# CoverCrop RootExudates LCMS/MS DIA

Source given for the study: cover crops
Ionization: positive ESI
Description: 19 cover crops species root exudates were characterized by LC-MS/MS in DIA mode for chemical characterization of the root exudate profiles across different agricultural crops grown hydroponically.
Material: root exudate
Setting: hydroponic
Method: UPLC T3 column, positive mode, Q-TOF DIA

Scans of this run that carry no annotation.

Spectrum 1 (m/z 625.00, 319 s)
m_z: [563.377, 472.757, 472.255, 449.272, 419.307, 418.304, 396.322, 378.312, 332.213, 331.209, 329.193, 269.184, 268.181, 238.159, 226.159, 147.092, 130.065, 122.097]
y: [14, 13, 32, 15, 15, 63, 10, 8, 16, 100, 14, 14, 72, 11, 12, 15, 41, 32]

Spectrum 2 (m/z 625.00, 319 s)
m_z: [563.377, 472.758, 472.255, 449.272, 419.307, 418.303, 396.322, 332.213, 331.209, 329.193, 269.184, 268.181, 238.159, 226.159, 147.092, 130.065, 122.097, 120.081]
y: [16, 18, 42, 15, 11, 49, 8, 15, 100, 16, 13, 67, 10, 14, 15, 37, 31, 8]

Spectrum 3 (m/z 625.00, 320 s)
m_z: [563.378, 479.246, 472.758, 472.256, 449.272, 418.304, 332.213, 331.209, 329.193, 269.184, 268.181, 238.159, 226.159, 147.092, 133.086, 130.065, 122.096, 114.091]
y: [17, 8, 24, 57, 14, 33, 16, 100, 15, 10, 52, 9, 16, 11, 9, 28, 23, 7]

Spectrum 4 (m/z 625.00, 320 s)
m_z: [563.377, 479.246, 473.260, 472.759, 472.256, 469.245, 449.272, 418.304, 332.213, 331.209, 329.194, 268.181, 238.160, 226.159, 133.086, 130.065, 122.097, 114.092]
y: [20, 8, 11, 36, 85, 8, 14, 20, 16, 100, 17, 35, 8, 18, 10, 18, 16, 8]

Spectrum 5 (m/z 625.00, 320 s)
m_z: [563.377, 479.245, 473.260, 472.758, 472.256, 469.246, 449.272, 418.303, 332.213, 331.209, 329.193, 268.181, 238.159, 226.159, 133.086, 130.065, 122.097, 114.092]
y: [15, 8, 12, 42, 100, 10, 12, 9, 12, 77, 15, 20, 7, 14, 10, 9, 8, 7]

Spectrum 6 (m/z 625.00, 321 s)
m_z: [563.377, 480.242, 479.245, 473.259, 472.758, 472.256, 469.246, 449.272, 345.188, 332.213, 331.209, 329.193, 268.181, 238.159, 226.159, 133.086, 114.092, 89.060]
y: [11, 7, 8, 12, 44, 100, 9, 11, 7, 9, 59, 16, 12, 7, 11, 10, 6, 6]

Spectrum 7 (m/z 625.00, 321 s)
m_z: [563.378, 480.241, 479.246, 473.260, 472.758, 472.256, 469.245, 449.272, 345.188, 332.213, 331.209, 329.193, 268.181, 240.175, 238.159, 226.159, 133.086, 114.091]
y: [12, 8, 12, 12, 44, 100, 9, 14, 10, 9, 61, 21, 14, 7, 9, 11, 12, 7]

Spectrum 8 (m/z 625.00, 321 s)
m_z: [563.378, 479.247, 473.260, 472.758, 472.256, 449.272, 345.188, 332.213, 331.209, 329.193, 315.150, 268.181, 240.176, 238.159, 226.159, 133.086, 122.097, 114.092]
y: [16, 19, 14, 42, 100, 22, 16, 12, 87, 32, 9, 26, 12, 19, 18, 14, 11, 11]

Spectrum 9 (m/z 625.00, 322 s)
m_z: [576.409, 563.378, 479.246, 472.759, 472.256, 449.272, 345.189, 332.213, 331.210, 329.194, 315.150, 268.181, 240.175, 238.160, 226.159, 133.087, 122.097, 114.091]
y: [13, 22, 21, 28, 67, 27, 20, 14, 100, 37, 12, 42, 19, 32, 24, 16, 19, 15]

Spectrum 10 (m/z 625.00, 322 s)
m_z: [576.408, 563.378, 493.297, 472.256, 449.271, 345.189, 331.209, 329.193, 268.181, 240.175, 238.159, 226.159, 213.092, 147.092, 133.087, 130.065, 122.096, 114.092]
y: [24, 38, 19, 40, 34, 22, 100, 46, 61, 27, 51, 43, 21, 18, 16, 18, 30, 21]

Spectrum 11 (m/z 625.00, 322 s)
m_z: [576.409, 563.377, 493.298, 449.272, 387.198, 345.188, 331.209, 329.194, 268.181, 240.174, 238.159, 226.159, 213.092, 210.128, 147.091, 130.065, 122.097, 114.092]
y: [45, 53, 30, 44, 25, 23, 100, 54, 85, 36, 79, 87, 27, 24, 22, 29, 38, 28]

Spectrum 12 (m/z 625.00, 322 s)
m_z: [576.409, 563.376, 493.297, 449.272, 428.226, 387.198, 331.209, 329.193, 268.181, 240.175, 238.159, 227.164, 226.159, 213.092, 210.128, 130.066, 122.096, 114.092]
y: [43, 42, 24, 36, 22, 24, 58, 38, 74, 24, 59, 20, 100, 19, 21, 36, 33, 22]

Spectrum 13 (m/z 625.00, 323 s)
m_z: [576.409, 563.377, 493.299, 449.272, 428.226, 387.199, 331.209, 329.193, 268.181, 240.175, 238.160, 227.164, 226.159, 210.129, 147.092, 130.065, 122.097, 114.092]
y: [39, 25, 26, 31, 21, 24, 36, 29, 90, 20, 42, 18, 100, 17, 22, 54, 41, 17]

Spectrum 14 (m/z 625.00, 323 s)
m_z: [577.409, 576.409, 493.298, 449.272, 428.226, 387.199, 331.209, 329.193, 269.185, 268.181, 238.159, 227.164, 226.159, 147.092, 130.065, 122.097, 120.081, 114.092]
y: [12, 30, 20, 19, 15, 17, 21, 19, 21, 100, 22, 12, 67, 25, 63, 48, 15, 13]

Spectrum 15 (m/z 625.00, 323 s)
m_z: [576.409, 493.298, 449.273, 428.226, 387.199, 375.236, 331.208, 329.193, 269.184, 268.181, 238.159, 226.159, 147.092, 132.069, 130.065, 122.097, 120.081, 114.092]
y: [19, 16, 13, 10, 10, 9, 12, 9, 19, 100, 10, 38, 24, 12, 61, 47, 15, 10]

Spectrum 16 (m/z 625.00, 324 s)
m_z: [576.410, 494.269, 493.760, 493.298, 449.273, 444.256, 375.235, 331.209, 269.184, 268.181, 251.155, 226.159, 147.092, 132.069, 130.065, 122.097, 120.081, 114.092]
y: [12, 14, 10, 16, 10, 8, 9, 9, 18, 100, 8, 20, 24, 12, 60, 46, 13, 8]

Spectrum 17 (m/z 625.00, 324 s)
m_z: [576.409, 501.259, 494.771, 494.269, 493.759, 493.299, 451.278, 449.273, 444.258, 269.184, 268.181, 251.155, 226.160, 147.092, 132.070, 130.065, 122.097, 120.081]
y: [8, 9, 10, 25, 12, 14, 10, 8, 8, 19, 100, 8, 12, 26, 13, 60, 45, 14]

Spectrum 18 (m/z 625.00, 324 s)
m_z: [501.259, 494.771, 494.270, 493.759, 493.298, 451.278, 375.235, 269.184, 268.181, 251.155, 247.218, 226.159, 147.092, 132.070, 130.065, 122.097, 120.081, 107.073]
y: [10, 17, 40, 11, 13, 11, 8, 20, 100, 8, 8, 7, 25, 13, 62, 48, 15, 7]

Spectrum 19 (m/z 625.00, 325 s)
m_z: [501.258, 494.771, 494.269, 493.759, 493.298, 451.278, 375.235, 269.184, 268.181, 251.154, 247.217, 147.092, 132.070, 131.068, 130.065, 122.097, 120.081, 107.074]
y: [9, 21, 48, 7, 10, 10, 8, 19, 100, 7, 10, 26, 12, 7, 59, 46, 14, 7]

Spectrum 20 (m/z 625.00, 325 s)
m_z: [501.258, 495.273, 494.771, 494.270, 493.298, 451.278, 375.236, 269.184, 268.181, 251.154, 247.217, 226.159, 147.092, 133.085, 132.069, 130.065, 122.097, 120.081]
y: [9, 8, 27, 62, 11, 7, 10, 19, 100, 8, 14, 8, 25, 7, 12, 55, 45, 13]

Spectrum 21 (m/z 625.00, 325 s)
m_z: [501.258, 495.273, 494.771, 494.269, 493.297, 375.235, 269.184, 268.181, 251.155, 247.217, 226.159, 165.139, 147.092, 133.086, 132.069, 130.065, 122.097, 120.081]
y: [11, 13, 45, 100, 16, 15, 19, 99, 9, 21, 11, 10, 25, 12, 12, 56, 47, 14]

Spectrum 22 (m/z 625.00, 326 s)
m_z: [502.255, 501.258, 495.273, 494.771, 494.270, 493.298, 375.235, 269.184, 268.181, 247.217, 238.159, 226.159, 165.139, 147.092, 133.086, 130.065, 122.097, 120.081]
y: [8, 8, 14, 46, 100, 12, 14, 10, 53, 18, 9, 10, 8, 14, 11, 28, 25, 9]

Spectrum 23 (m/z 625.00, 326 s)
m_z: [502.255, 501.259, 495.273, 494.772, 494.270, 493.298, 375.235, 268.181, 247.217, 238.159, 226.159, 165.139, 147.092, 133.086, 130.065, 122.097, 120.081, 83.061]
y: [8, 8, 14, 46, 100, 11, 15, 35, 21, 10, 9, 9, 10, 12, 15, 16, 7, 9]

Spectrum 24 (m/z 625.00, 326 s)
m_z: [501.259, 495.273, 494.771, 494.270, 493.298, 375.235, 268.181, 247.217, 240.175, 238.159, 230.191, 226.159, 165.139, 147.092, 133.086, 130.065, 122.096, 83.061]
y: [11, 14, 46, 100, 15, 22, 37, 33, 8, 15, 10, 10, 15, 11, 11, 10, 17, 13]

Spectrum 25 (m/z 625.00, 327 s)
m_z: [501.259, 495.274, 494.771, 494.270, 493.298, 375.235, 268.181, 247.217, 240.175, 238.159, 230.191, 226.159, 165.139, 147.092, 133.087, 122.097, 120.081, 83.061]
y: [18, 14, 43, 100, 22, 34, 58, 65, 20, 23, 14, 15, 31, 19, 13, 30, 14, 26]

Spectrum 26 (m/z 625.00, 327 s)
m_z: [501.260, 494.771, 494.271, 493.298, 375.236, 268.181, 248.221, 247.218, 240.175, 238.159, 230.190, 226.159, 222.128, 165.139, 147.092, 122.097, 120.081, 83.061]
y: [20, 33, 73, 32, 54, 100, 19, 98, 40, 35, 19, 19, 20, 44, 35, 49, 24, 37]

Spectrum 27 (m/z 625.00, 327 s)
m_z: [494.272, 493.298, 375.235, 269.184, 268.181, 251.156, 247.217, 240.175, 238.159, 226.159, 222.128, 165.139, 147.092, 132.069, 130.066, 122.097, 120.081, 83.060]
y: [32, 28, 48, 20, 100, 16, 74, 41, 29, 16, 19, 33, 34, 15, 16, 49, 25, 27]

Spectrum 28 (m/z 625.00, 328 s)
m_z: [493.297, 375.235, 269.184, 268.181, 251.155, 247.217, 240.175, 238.159, 228.173, 226.158, 222.127, 165.139, 147.092, 132.069, 130.065, 122.096, 120.081, 83.060]
y: [28, 54, 19, 100, 17, 54, 45, 32, 15, 18, 17, 25, 34, 17, 15, 51, 26, 20]

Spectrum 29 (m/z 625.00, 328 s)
m_z: [493.298, 389.213, 375.235, 269.185, 268.181, 247.218, 240.175, 238.159, 230.190, 228.174, 226.160, 222.128, 165.139, 147.092, 130.066, 122.097, 120.081, 114.092]
y: [34, 18, 74, 17, 100, 45, 50, 41, 17, 21, 25, 17, 17, 32, 16, 47, 26, 16]

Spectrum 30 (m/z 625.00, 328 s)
m_z: [577.392, 493.298, 389.212, 375.235, 268.181, 247.217, 242.191, 240.175, 238.159, 230.191, 228.173, 226.159, 210.129, 147.092, 122.097, 120.081, 114.092, 84.960]
y: [20, 41, 24, 100, 81, 30, 17, 55, 51, 21, 27, 31, 17, 26, 38, 21, 22, 16]

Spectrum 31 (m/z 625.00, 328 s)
m_z: [577.394, 564.362, 493.298, 476.309, 451.278, 389.214, 375.235, 268.181, 247.219, 242.190, 240.175, 238.159, 230.191, 228.173, 226.159, 122.096, 114.092, 84.960]
y: [21, 17, 42, 15, 21, 31, 100, 44, 15, 17, 48, 44, 20, 26, 39, 19, 23, 16]

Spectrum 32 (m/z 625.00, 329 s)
m_z: [577.393, 564.362, 493.298, 476.310, 451.277, 389.214, 376.209, 375.235, 279.094, 268.181, 242.190, 240.175, 238.159, 230.191, 228.173, 226.159, 114.092, 84.960]
y: [22, 27, 40, 19, 35, 36, 19, 100, 18, 23, 17, 38, 42, 22, 27, 42, 23, 17]

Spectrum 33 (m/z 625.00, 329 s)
m_z: [577.394, 564.361, 516.279, 515.773, 493.298, 476.309, 451.277, 389.214, 376.209, 375.235, 305.184, 269.081, 240.174, 238.159, 230.191, 228.173, 226.159, 114.091]
y: [23, 28, 37, 21, 40, 26, 50, 43, 21, 100, 30, 20, 33, 39, 24, 24, 42, 24]

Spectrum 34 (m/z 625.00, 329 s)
m_z: [577.394, 564.362, 523.271, 516.782, 516.280, 515.772, 493.297, 451.278, 389.213, 375.235, 305.183, 269.081, 240.174, 238.159, 230.191, 228.172, 226.159, 114.092]
y: [23, 22, 22, 30, 76, 28, 41, 60, 40, 100, 53, 21, 24, 35, 30, 24, 43, 26]

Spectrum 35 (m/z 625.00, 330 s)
m_z: [523.272, 517.285, 516.783, 516.281, 515.771, 493.298, 451.277, 389.214, 375.235, 305.183, 242.191, 240.175, 238.159, 230.190, 228.173, 226.159, 133.086, 114.092]
y: [21, 15, 40, 100, 23, 27, 37, 29, 69, 60, 16, 16, 23, 21, 18, 34, 16, 19]

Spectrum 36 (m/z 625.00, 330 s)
m_z: [523.271, 517.285, 516.783, 516.281, 515.773, 493.297, 451.277, 389.213, 375.235, 363.141, 305.184, 242.191, 238.159, 230.190, 228.172, 226.159, 133.086, 114.092]
y: [18, 15, 43, 100, 12, 18, 16, 18, 43, 10, 56, 11, 16, 16, 12, 25, 15, 12]

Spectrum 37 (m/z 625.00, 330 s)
m_z: [524.270, 523.271, 517.286, 516.784, 516.282, 493.298, 389.215, 375.236, 363.142, 306.187, 305.184, 242.190, 238.160, 230.190, 228.173, 226.160, 133.086, 114.092]
y: [9, 13, 14, 48, 100, 12, 12, 31, 10, 8, 50, 8, 10, 11, 8, 19, 12, 10]

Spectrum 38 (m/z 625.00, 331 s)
m_z: [524.268, 523.271, 517.285, 516.783, 516.282, 493.298, 464.309, 389.213, 375.235, 363.142, 305.183, 268.181, 242.190, 238.159, 230.191, 226.159, 133.086, 114.091]
y: [9, 10, 15, 47, 100, 8, 7, 8, 21, 7, 33, 7, 6, 7, 7, 14, 10, 7]

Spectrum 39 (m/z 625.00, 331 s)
m_z: [524.268, 523.272, 517.286, 516.784, 516.282, 464.310, 391.174, 389.214, 375.235, 363.142, 305.184, 268.181, 238.160, 230.190, 226.159, 133.086, 114.091, 89.060]
y: [8, 9, 15, 48, 100, 6, 6, 8, 16, 7, 24, 10, 6, 6, 10, 11, 6, 6]

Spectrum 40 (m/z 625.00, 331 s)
m_z: [531.388, 524.269, 523.271, 517.286, 516.784, 516.282, 493.299, 479.153, 391.174, 389.214, 375.235, 363.142, 305.183, 268.182, 230.191, 226.159, 133.086, 122.097]
y: [8, 9, 9, 15, 46, 100, 6, 7, 11, 9, 17, 7, 19, 16, 7, 9, 11, 8]

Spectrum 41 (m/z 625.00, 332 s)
m_z: [577.393, 531.387, 524.268, 523.271, 517.285, 516.784, 516.282, 479.152, 391.173, 389.214, 375.235, 363.142, 305.183, 268.181, 226.159, 147.092, 133.086, 122.097]
y: [9, 17, 10, 15, 14, 46, 100, 10, 23, 14, 25, 11, 15, 32, 10, 13, 14, 16]

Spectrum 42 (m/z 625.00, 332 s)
m_z: [577.393, 564.362, 537.324, 531.387, 523.272, 516.784, 516.283, 479.152, 431.225, 391.173, 389.214, 375.235, 363.142, 268.181, 147.092, 133.086, 122.096, 120.081]
y: [17, 16, 16, 32, 26, 47, 100, 18, 16, 54, 23, 41, 19, 69, 29, 20, 35, 20]

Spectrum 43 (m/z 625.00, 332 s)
m_z: [577.393, 564.363, 537.324, 531.388, 523.272, 516.783, 516.282, 431.224, 391.173, 389.215, 375.235, 363.143, 269.185, 268.181, 147.092, 130.066, 122.097, 120.081]
y: [23, 26, 21, 36, 20, 22, 52, 20, 65, 23, 40, 18, 20, 100, 39, 21, 49, 30]

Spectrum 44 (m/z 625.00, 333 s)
m_z: [577.392, 564.362, 537.325, 531.387, 516.283, 464.309, 431.225, 419.261, 391.173, 389.214, 375.235, 269.184, 268.181, 147.092, 132.069, 130.066, 122.097, 120.081]
y: [23, 34, 20, 20, 20, 15, 19, 17, 62, 16, 30, 18, 100, 38, 16, 19, 51, 28]

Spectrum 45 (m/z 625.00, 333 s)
m_z: [577.393, 564.363, 537.324, 464.309, 431.225, 419.261, 391.173, 389.213, 375.236, 269.185, 268.181, 251.155, 228.174, 147.092, 132.069, 130.065, 122.097, 120.081]
y: [22, 46, 18, 20, 16, 20, 62, 15, 26, 18, 100, 16, 16, 36, 19, 17, 50, 28]

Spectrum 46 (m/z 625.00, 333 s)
m_z: [577.393, 564.362, 537.325, 464.309, 419.262, 391.173, 375.235, 269.184, 268.181, 242.190, 228.174, 226.159, 147.092, 132.068, 130.066, 122.097, 120.082, 114.092]
y: [26, 59, 23, 28, 32, 86, 30, 20, 100, 17, 24, 21, 39, 17, 18, 53, 31, 18]

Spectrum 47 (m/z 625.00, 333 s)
m_z: [577.394, 564.362, 537.324, 464.310, 419.262, 392.177, 391.173, 389.213, 375.236, 268.182, 252.174, 238.160, 228.174, 226.160, 147.092, 122.097, 120.081, 114.092]
y: [24, 47, 23, 26, 35, 20, 100, 16, 26, 68, 16, 16, 22, 21, 24, 32, 18, 17]

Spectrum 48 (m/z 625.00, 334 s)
m_z: [577.393, 564.362, 537.325, 464.309, 431.224, 419.261, 392.177, 391.173, 389.214, 375.235, 268.181, 252.174, 242.191, 238.159, 228.174, 226.159, 122.097, 114.092]
y: [14, 31, 17, 14, 13, 34, 20, 100, 12, 17, 30, 15, 12, 13, 15, 16, 15, 13]

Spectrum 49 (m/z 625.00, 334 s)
m_z: [586.223, 564.362, 538.295, 537.324, 531.387, 479.153, 431.225, 419.261, 392.176, 391.173, 375.235, 268.181, 252.175, 238.159, 228.173, 226.160, 114.091, 84.960]
y: [11, 22, 16, 16, 17, 10, 16, 35, 19, 100, 13, 15, 12, 13, 12, 13, 11, 10]

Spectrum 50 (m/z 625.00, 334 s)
m_z: [586.224, 564.362, 538.797, 538.294, 537.785, 537.324, 531.387, 479.152, 431.225, 419.261, 398.219, 392.176, 391.173, 252.175, 238.160, 228.174, 226.159, 114.091]
y: [12, 18, 15, 37, 14, 17, 33, 12, 21, 46, 13, 18, 100, 13, 14, 14, 12, 12]

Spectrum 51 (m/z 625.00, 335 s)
m_z: [545.285, 538.796, 538.295, 537.785, 537.323, 532.391, 531.388, 431.225, 419.261, 398.219, 392.176, 391.172, 252.174, 240.175, 238.159, 228.173, 133.087, 114.092]
y: [17, 39, 89, 21, 25, 21, 75, 29, 68, 25, 18, 100, 16, 21, 19, 23, 17, 19]

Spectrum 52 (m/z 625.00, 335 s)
m_z: [545.284, 539.298, 538.796, 538.296, 537.324, 532.391, 531.388, 509.407, 431.225, 420.266, 419.262, 398.219, 391.173, 240.175, 238.159, 228.173, 133.087, 114.092]
y: [17, 15, 47, 100, 20, 18, 67, 12, 20, 12, 59, 22, 45, 26, 16, 21, 16, 14]

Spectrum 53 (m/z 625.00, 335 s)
m_z: [546.281, 545.285, 539.299, 538.797, 538.296, 537.324, 532.391, 531.388, 431.226, 419.261, 398.219, 391.173, 268.182, 240.175, 238.159, 228.174, 133.086, 114.092]
y: [9, 12, 16, 50, 100, 13, 11, 44, 13, 42, 14, 14, 11, 27, 13, 18, 13, 9]

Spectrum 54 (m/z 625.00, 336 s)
m_z: [546.283, 545.283, 539.299, 538.797, 538.296, 537.324, 535.289, 531.388, 505.372, 431.225, 419.262, 398.221, 268.182, 240.175, 238.159, 228.174, 133.087, 114.092]
y: [9, 8, 15, 48, 100, 9, 7, 25, 7, 7, 33, 8, 9, 27, 12, 13, 11, 7]

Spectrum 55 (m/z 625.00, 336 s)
m_z: [546.282, 545.286, 539.299, 538.798, 538.296, 537.324, 535.288, 531.388, 505.373, 479.152, 419.262, 287.057, 268.181, 240.175, 238.160, 228.175, 133.086, 130.066]
y: [9, 9, 16, 49, 100, 8, 7, 15, 10, 7, 30, 6, 11, 27, 14, 11, 9, 6]

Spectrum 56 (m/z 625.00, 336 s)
m_z: [546.282, 545.285, 539.298, 538.797, 538.296, 537.324, 531.388, 505.372, 479.152, 419.262, 268.181, 240.175, 238.159, 228.174, 207.066, 133.086, 130.066, 122.097]
y: [9, 11, 15, 49, 100, 9, 9, 19, 9, 33, 16, 35, 23, 12, 8, 10, 9, 9]

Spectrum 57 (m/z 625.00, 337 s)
m_z: [545.284, 539.299, 538.797, 538.296, 537.324, 505.372, 479.153, 419.261, 268.181, 265.107, 240.175, 238.159, 228.174, 207.065, 149.023, 133.087, 130.065, 122.097]
y: [18, 16, 48, 100, 13, 42, 19, 53, 29, 13, 60, 49, 16, 15, 16, 13, 16, 18]

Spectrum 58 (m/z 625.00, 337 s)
m_z: [545.284, 538.796, 538.296, 537.324, 505.372, 479.153, 419.261, 268.181, 265.107, 240.175, 238.159, 228.174, 226.159, 207.065, 149.024, 130.066, 122.097, 114.092]
y: [24, 39, 85, 21, 75, 39, 89, 44, 25, 100, 91, 20, 18, 31, 30, 24, 25, 19]

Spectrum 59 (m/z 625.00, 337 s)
m_z: [545.286, 538.297, 537.325, 505.372, 479.153, 423.362, 420.265, 419.261, 286.047, 268.182, 265.107, 240.175, 238.159, 226.159, 207.066, 149.024, 122.097, 114.091]
y: [20, 44, 26, 73, 57, 21, 20, 100, 22, 40, 38, 95, 91, 21, 38, 39, 22, 22]

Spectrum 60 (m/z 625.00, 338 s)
m_z: [537.325, 505.372, 479.152, 433.240, 423.363, 419.261, 400.248, 398.220, 301.072, 286.047, 279.094, 268.181, 265.107, 240.175, 238.159, 207.066, 149.023, 114.091]
y: [22, 44, 58, 19, 22, 100, 28, 18, 24, 43, 19, 27, 41, 77, 65, 38, 35, 18]

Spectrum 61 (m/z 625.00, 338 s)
m_z: [537.324, 505.371, 479.151, 433.241, 420.263, 419.261, 400.248, 398.220, 301.071, 286.047, 268.180, 265.107, 240.175, 238.159, 226.159, 207.065, 149.024, 114.091]
y: [21, 26, 55, 23, 19, 100, 28, 25, 34, 67, 21, 42, 67, 43, 18, 36, 31, 17]

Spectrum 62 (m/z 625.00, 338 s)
m_z: [537.324, 479.151, 435.236, 433.240, 420.265, 419.261, 400.248, 398.218, 301.071, 286.047, 268.181, 265.107, 240.175, 238.159, 226.159, 207.065, 149.023, 114.092]
y: [21, 48, 20, 24, 19, 100, 20, 23, 47, 98, 22, 35, 59, 28, 19, 30, 27, 17]

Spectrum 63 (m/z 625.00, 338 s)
m_z: [564.361, 537.324, 479.152, 433.240, 420.264, 419.261, 398.219, 301.071, 287.052, 286.047, 268.180, 265.107, 240.175, 238.160, 226.159, 208.112, 207.065, 149.023]
y: [20, 15, 35, 18, 14, 75, 16, 50, 15, 100, 17, 27, 43, 18, 16, 14, 20, 17]

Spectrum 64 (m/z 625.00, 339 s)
m_z: [564.362, 560.304, 479.153, 433.240, 419.261, 301.071, 287.051, 286.047, 268.182, 265.107, 240.175, 238.160, 226.160, 222.128, 208.112, 207.066, 149.023, 114.091]
y: [26, 13, 32, 16, 62, 50, 14, 100, 15, 24, 37, 14, 12, 13, 24, 15, 14, 13]

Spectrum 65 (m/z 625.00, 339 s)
m_z: [564.361, 560.810, 560.306, 559.797, 479.152, 433.240, 419.261, 301.071, 287.050, 286.047, 265.107, 240.175, 222.128, 208.112, 207.066, 149.023, 114.092, 84.960]
y: [29, 14, 31, 12, 34, 15, 55, 50, 13, 100, 28, 34, 25, 46, 18, 15, 12, 12]

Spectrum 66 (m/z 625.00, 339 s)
m_z: [564.361, 560.809, 560.307, 559.797, 479.152, 433.240, 419.261, 301.071, 286.047, 265.107, 252.175, 240.175, 222.127, 209.116, 208.112, 207.065, 149.024, 114.092]
y: [39, 29, 59, 15, 48, 16, 64, 52, 100, 36, 15, 47, 56, 19, 89, 21, 21, 16]

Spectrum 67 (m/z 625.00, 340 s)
m_z: [564.361, 560.810, 560.308, 479.152, 419.261, 301.071, 286.047, 265.107, 240.175, 223.132, 222.128, 210.128, 209.116, 208.112, 207.104, 207.065, 193.088, 149.023]
y: [30, 38, 75, 41, 48, 27, 50, 30, 38, 14, 68, 12, 20, 100, 16, 17, 16, 18]

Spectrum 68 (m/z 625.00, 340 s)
m_z: [564.362, 561.310, 560.810, 560.308, 479.152, 419.261, 301.071, 286.047, 265.107, 240.175, 223.132, 222.128, 209.116, 208.112, 207.104, 207.066, 193.088, 149.024]
y: [21, 15, 46, 88, 41, 39, 13, 22, 28, 30, 14, 72, 18, 100, 18, 18, 15, 18]

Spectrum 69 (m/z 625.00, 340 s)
m_z: [564.361, 561.311, 560.810, 560.308, 479.152, 420.236, 419.261, 265.107, 240.175, 223.132, 222.128, 209.116, 208.112, 207.104, 207.065, 193.088, 149.023, 133.086]
y: [11, 17, 53, 100, 36, 12, 31, 25, 23, 11, 60, 15, 84, 15, 15, 12, 17, 13]

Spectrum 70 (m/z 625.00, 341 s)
m_z: [567.298, 561.310, 560.810, 560.309, 531.389, 479.153, 475.252, 469.111, 463.288, 420.235, 419.261, 265.107, 252.175, 240.175, 222.128, 208.112, 207.066, 149.024]
y: [12, 18, 52, 100, 18, 39, 15, 14, 17, 18, 32, 24, 12, 20, 42, 60, 18, 18]

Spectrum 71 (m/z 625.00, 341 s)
m_z: [567.298, 560.810, 560.308, 531.387, 479.152, 475.251, 469.111, 463.288, 420.235, 419.261, 265.108, 252.174, 240.175, 228.174, 222.128, 208.112, 207.065, 149.023]
y: [20, 51, 100, 39, 56, 24, 26, 32, 23, 45, 37, 20, 28, 21, 43, 63, 25, 27]

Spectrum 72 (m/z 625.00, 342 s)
m_z: [618.457, 560.811, 560.309, 531.388, 479.154, 475.252, 469.111, 463.289, 419.261, 265.107, 252.175, 240.175, 237.077, 228.174, 222.127, 208.113, 207.066, 149.024]
y: [36, 53, 100, 87, 99, 39, 69, 69, 80, 64, 40, 61, 36, 39, 47, 67, 50, 48]

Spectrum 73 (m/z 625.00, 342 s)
m_z: [618.456, 560.307, 531.388, 479.153, 475.251, 469.111, 463.288, 419.261, 265.108, 252.175, 240.175, 237.076, 228.173, 222.128, 208.113, 207.066, 149.024, 114.092]
y: [39, 49, 80, 100, 33, 99, 83, 74, 72, 42, 87, 51, 37, 29, 44, 44, 50, 28]

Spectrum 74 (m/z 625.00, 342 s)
m_z: [618.456, 577.393, 531.388, 479.153, 475.251, 469.111, 463.288, 419.261, 265.107, 252.175, 240.175, 238.159, 237.077, 228.173, 207.066, 193.050, 149.024, 114.091]
y: [27, 22, 47, 85, 27, 100, 81, 59, 61, 28, 99, 24, 60, 24, 36, 29, 42, 22]
